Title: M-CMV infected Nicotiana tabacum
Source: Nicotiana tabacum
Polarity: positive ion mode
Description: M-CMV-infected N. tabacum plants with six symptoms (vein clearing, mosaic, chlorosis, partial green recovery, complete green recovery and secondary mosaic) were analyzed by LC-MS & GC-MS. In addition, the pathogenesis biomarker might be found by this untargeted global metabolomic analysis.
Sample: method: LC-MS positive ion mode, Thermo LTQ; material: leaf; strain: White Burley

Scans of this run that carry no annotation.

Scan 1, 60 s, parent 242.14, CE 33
peak(225.01, 100)
peak(162.90, 1)

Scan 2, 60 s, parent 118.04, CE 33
peak(117.98, 100)
peak(71.83, 94)
peak(99.91, 6)
peak(98.82, 4)
peak(100.91, 3)
peak(85.00, 2)
peak(74.87, 2)
peak(73.85, 1)

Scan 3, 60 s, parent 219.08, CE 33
peak(97.99, 100)
peak(202.06, 32)
peak(89.95, 30)
peak(201.25, 20)
peak(170.04, 10)
peak(122.04, 8)
peak(172.99, 7)
peak(187.15, 7)
peak(129.91, 5)
peak(169.33, 4)

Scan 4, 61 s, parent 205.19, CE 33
peak(187.04, 100)
peak(185.99, 36)
peak(170.05, 27)
peak(144.95, 18)
peak(84.92, 14)
peak(148.90, 9)
peak(169.12, 7)
peak(188.10, 7)
peak(129.98, 2)
peak(146.00, 2)

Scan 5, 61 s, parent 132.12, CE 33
peak(132.03, 100)
peak(86.98, 5)
peak(68.90, 4)
peak(113.96, 4)
peak(112.98, 1)

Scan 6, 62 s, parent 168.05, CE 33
peak(149.99, 100)

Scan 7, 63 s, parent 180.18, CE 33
peak(163.09, 100)
peak(133.09, 63)
peak(134.02, 62)
peak(162.23, 32)
peak(161.13, 13)
peak(135.13, 12)
peak(132.17, 10)
peak(144.91, 10)
peak(148.00, 8)
peak(151.09, 3)

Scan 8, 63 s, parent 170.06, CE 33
peak(124.00, 100)
peak(152.92, 29)
peak(141.06, 5)
peak(151.12, 2)

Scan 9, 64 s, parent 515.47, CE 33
peak(458.39, 100)
peak(341.32, 77)
peak(432.20, 58)
peak(472.25, 35)
peak(459.36, 24)
peak(497.42, 23)
peak(469.31, 16)
peak(342.38, 15)
peak(284.09, 14)
peak(433.34, 12)

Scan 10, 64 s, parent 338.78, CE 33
peak(170.05, 100)
peak(123.97, 7)
peak(153.01, 5)

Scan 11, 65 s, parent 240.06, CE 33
peak(197.13, 100)
peak(211.02, 35)
peak(198.03, 9)
peak(223.13, 5)
peak(212.10, 3)
peak(133.00, 2)
peak(135.92, 2)
peak(161.04, 1)

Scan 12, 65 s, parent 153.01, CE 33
peak(135.94, 100)
peak(124.98, 66)
peak(107.02, 34)
peak(135.15, 8)
peak(152.93, 6)
peak(133.02, 4)
peak(124.06, 3)
peak(125.90, 3)
peak(96.98, 1)
peak(101.96, 1)

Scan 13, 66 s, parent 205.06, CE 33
peak(187.13, 100)
peak(186.09, 40)
peak(170.00, 24)
peak(169.22, 11)
peak(148.95, 11)
peak(188.08, 6)
peak(177.00, 2)
peak(168.42, 2)
peak(176.00, 2)
peak(174.11, 2)

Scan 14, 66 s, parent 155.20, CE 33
peak(136.91, 100)
peak(137.91, 85)
peak(107.97, 31)
peak(109.02, 26)
peak(107.00, 8)
peak(135.94, 6)
peak(102.00, 1)

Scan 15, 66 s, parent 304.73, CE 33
peak(153.07, 100)
peak(135.99, 7)
peak(106.94, 2)
peak(286.22, 2)
peak(287.03, 2)
peak(287.75, 1)

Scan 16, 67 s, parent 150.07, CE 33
peak(131.88, 100)
peak(132.93, 77)
peak(103.92, 30)
peak(106.00, 18)
peak(150.03, 16)
peak(129.99, 7)
peak(120.91, 5)
peak(131.09, 4)
peak(106.96, 2)
peak(121.89, 2)

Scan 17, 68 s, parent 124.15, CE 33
peak(123.87, 100)
peak(107.04, 5)
peak(94.99, 1)

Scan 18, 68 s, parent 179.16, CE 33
peak(147.92, 100)
peak(149.02, 9)
peak(121.99, 9)
peak(162.15, 6)
peak(130.01, 5)
peak(149.98, 4)
peak(136.17, 2)
peak(161.09, 1)
peak(133.06, 1)
peak(84.03, 1)

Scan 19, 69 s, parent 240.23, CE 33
peak(197.03, 100)
peak(198.16, 14)
peak(211.16, 12)
peak(223.22, 4)
peak(132.98, 3)
peak(161.09, 2)
peak(212.21, 2)

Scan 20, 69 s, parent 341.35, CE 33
peak(284.23, 100)
peak(258.15, 37)
peak(298.22, 19)
peak(285.26, 16)
peak(310.11, 12)
peak(297.49, 9)
peak(295.21, 8)
peak(259.23, 6)
peak(272.16, 5)
peak(299.25, 4)

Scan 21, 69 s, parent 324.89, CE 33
peak(163.08, 100)
peak(306.18, 35)
peak(242.08, 26)
peak(307.04, 25)
peak(279.27, 12)
peak(244.12, 12)
peak(223.20, 10)
peak(288.61, 10)
peak(268.30, 9)
peak(315.56, 8)

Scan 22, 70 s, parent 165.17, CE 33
peak(132.96, 100)
peak(106.89, 42)
peak(105.87, 20)
peak(132.02, 17)
peak(130.94, 11)
peak(121.03, 10)
peak(84.94, 6)
peak(83.95, 6)
peak(133.98, 4)
peak(120.00, 3)

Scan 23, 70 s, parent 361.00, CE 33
peak(163.22, 100)
peak(324.27, 36)
peak(343.25, 22)
peak(325.18, 16)
peak(162.50, 15)
peak(199.28, 15)
peak(314.05, 10)
peak(342.03, 10)
peak(322.25, 5)
peak(316.16, 5)

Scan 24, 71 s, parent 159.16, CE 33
peak(159.08, 100)
peak(117.96, 2)
peak(132.18, 1)
peak(131.29, 1)
peak(144.05, 1)
peak(141.91, 1)
peak(119.10, 1)

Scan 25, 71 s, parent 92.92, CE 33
peak(93.04, 100)
peak(92.00, 30)

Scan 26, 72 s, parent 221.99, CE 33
peak(186.97, 100)
peak(204.82, 19)
peak(186.24, 15)
peak(204.07, 14)
peak(169.00, 12)
peak(112.89, 11)
peak(142.98, 2)
peak(189.90, 1)
peak(202.99, 1)

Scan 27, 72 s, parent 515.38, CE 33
peak(341.21, 100)
peak(458.35, 69)
peak(432.36, 42)
peak(469.44, 20)
peak(497.39, 20)
peak(342.27, 18)
peak(472.33, 18)
peak(284.23, 17)
peak(459.38, 15)
peak(297.20, 10)

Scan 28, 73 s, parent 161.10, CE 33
peak(160.97, 100)
peak(133.05, 4)
peak(129.93, 3)
peak(132.03, 3)
peak(141.82, 1)
peak(119.08, 1)

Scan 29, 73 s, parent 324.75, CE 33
peak(163.08, 100)
peak(291.85, 47)
peak(307.08, 40)
peak(306.26, 30)
peak(277.99, 19)
peak(279.11, 11)
peak(307.93, 8)
peak(288.12, 7)
peak(129.04, 7)
peak(296.00, 6)

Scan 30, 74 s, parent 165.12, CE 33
peak(133.02, 100)
peak(106.96, 41)
peak(106.03, 21)
peak(131.99, 17)
peak(130.96, 10)
peak(120.98, 10)
peak(84.85, 6)
peak(83.84, 6)
peak(134.03, 4)
peak(119.97, 2)

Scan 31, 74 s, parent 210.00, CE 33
peak(192.86, 100)
peak(178.00, 8)
peak(174.95, 6)

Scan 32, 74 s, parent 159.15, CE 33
peak(158.97, 100)
peak(118.00, 4)
peak(131.97, 2)
peak(143.96, 1)
peak(142.08, 1)
peak(141.06, 1)

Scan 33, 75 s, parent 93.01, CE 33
peak(92.97, 100)
peak(74.83, 21)
peak(70.01, 2)

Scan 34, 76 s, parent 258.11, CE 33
peak(235.27, 100)
peak(249.06, 49)
peak(249.75, 13)
peak(240.00, 4)
peak(128.84, 3)
peak(110.96, 3)
peak(171.11, 3)
peak(138.92, 2)
peak(240.85, 1)
peak(156.95, 1)

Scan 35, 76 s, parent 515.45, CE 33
peak(469.45, 100)
peak(470.46, 23)
peak(458.29, 12)
peak(341.20, 12)
peak(432.44, 10)
peak(497.47, 6)
peak(472.39, 3)
peak(459.29, 2)
peak(342.30, 2)
peak(433.44, 2)

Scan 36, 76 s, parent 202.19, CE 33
peak(101.94, 100)
peak(145.98, 10)
peak(61.90, 8)
peak(184.09, 2)
peak(123.00, 2)
peak(103.07, 2)
peak(83.87, 1)

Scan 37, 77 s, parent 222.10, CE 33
peak(186.84, 100)
peak(205.06, 12)
peak(169.01, 12)
peak(204.19, 11)
peak(112.95, 10)
peak(142.77, 1)
peak(203.31, 1)
peak(187.91, 1)

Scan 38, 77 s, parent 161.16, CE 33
peak(161.11, 100)
peak(118.15, 4)
peak(130.01, 2)
peak(144.04, 2)
peak(119.01, 1)
peak(146.07, 1)
peak(133.03, 1)
peak(143.06, 1)
peak(131.91, 1)
peak(142.13, 1)

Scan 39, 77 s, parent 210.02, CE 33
peak(192.98, 100)
peak(177.88, 6)
peak(174.88, 6)

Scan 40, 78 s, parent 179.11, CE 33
peak(131.90, 100)
peak(148.04, 14)
peak(133.04, 8)
peak(129.96, 7)
peak(161.04, 6)
peak(161.94, 5)
peak(120.09, 3)
peak(133.98, 2)
peak(118.02, 1)

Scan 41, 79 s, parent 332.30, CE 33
peak(314.14, 100)
peak(315.22, 15)
peak(170.04, 9)
peak(152.04, 6)
peak(108.01, 2)
peak(135.95, 2)

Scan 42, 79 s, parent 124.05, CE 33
peak(106.83, 100)
peak(124.05, 8)

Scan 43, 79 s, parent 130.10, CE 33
peak(83.82, 100)
peak(130.01, 81)
peak(102.02, 2)
peak(84.85, 2)
peak(110.93, 1)
peak(111.94, 1)

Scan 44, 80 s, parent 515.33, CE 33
peak(458.36, 100)
peak(432.29, 48)
peak(341.24, 37)
peak(472.31, 32)
peak(459.41, 24)
peak(497.48, 17)
peak(433.32, 13)
peak(284.20, 11)
peak(295.18, 11)
peak(473.40, 9)

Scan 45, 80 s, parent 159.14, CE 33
peak(159.04, 100)
peak(118.06, 3)
peak(140.88, 2)
peak(132.03, 1)
peak(142.02, 1)
peak(139.98, 1)
peak(143.90, 1)
peak(130.13, 1)
peak(131.09, 1)

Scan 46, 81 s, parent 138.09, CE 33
peak(120.97, 100)

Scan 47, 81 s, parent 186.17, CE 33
peak(168.99, 100)
peak(140.08, 23)
peak(168.10, 5)
peak(170.01, 3)
peak(139.12, 1)

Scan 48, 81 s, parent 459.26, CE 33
peak(402.21, 100)
peak(376.31, 45)
peak(416.37, 25)
peak(403.24, 21)
peak(428.20, 18)
peak(377.29, 9)
peak(341.37, 8)
peak(383.36, 7)
peak(417.44, 6)
peak(390.26, 5)

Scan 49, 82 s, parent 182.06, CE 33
peak(164.99, 100)
peak(135.98, 22)
peak(133.97, 2)
peak(135.16, 1)
peak(133.02, 1)

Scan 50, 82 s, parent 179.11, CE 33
peak(131.99, 100)
peak(133.06, 11)
peak(130.06, 7)
peak(148.09, 6)
peak(161.08, 6)
peak(162.08, 5)
peak(120.01, 4)
peak(134.05, 2)
peak(150.00, 1)
peak(117.86, 1)

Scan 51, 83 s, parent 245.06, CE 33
peak(112.91, 100)

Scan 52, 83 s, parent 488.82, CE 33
peak(245.05, 100)
peak(472.45, 4)
peak(470.30, 1)
peak(471.22, 1)
peak(469.28, 1)

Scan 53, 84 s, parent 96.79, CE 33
peak(96.86, 100)
peak(95.92, 44)

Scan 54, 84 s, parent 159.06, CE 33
peak(159.06, 100)
peak(117.99, 4)
peak(140.89, 2)
peak(99.91, 2)
peak(140.09, 1)
peak(132.09, 1)
peak(143.82, 1)
peak(130.00, 1)
peak(141.88, 1)
peak(102.03, 1)

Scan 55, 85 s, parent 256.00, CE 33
peak(238.89, 100)

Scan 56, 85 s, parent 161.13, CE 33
peak(143.96, 100)
peak(106.91, 21)
peak(161.11, 9)
peak(132.05, 7)
peak(106.18, 6)
peak(130.08, 4)
peak(117.94, 3)
peak(146.07, 2)
peak(133.13, 1)

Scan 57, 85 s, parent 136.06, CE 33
peak(118.78, 100)
peak(135.94, 74)
peak(88.92, 19)
peak(107.02, 6)
peak(109.02, 3)
peak(89.79, 2)
peak(116.96, 2)
peak(108.09, 2)
peak(92.88, 1)
peak(90.88, 1)

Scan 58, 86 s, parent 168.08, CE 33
peak(151.02, 100)
peak(126.00, 55)
peak(150.27, 6)
peak(151.93, 5)
peak(168.10, 4)
peak(127.05, 3)
peak(121.99, 3)
peak(120.96, 3)
peak(134.74, 2)
peak(148.93, 2)

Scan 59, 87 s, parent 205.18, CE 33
peak(188.06, 100)
peak(187.26, 34)
peak(169.99, 8)
peak(186.14, 8)
peak(148.98, 3)
peak(168.93, 2)

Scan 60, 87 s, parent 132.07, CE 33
peak(85.85, 100)
peak(131.97, 12)
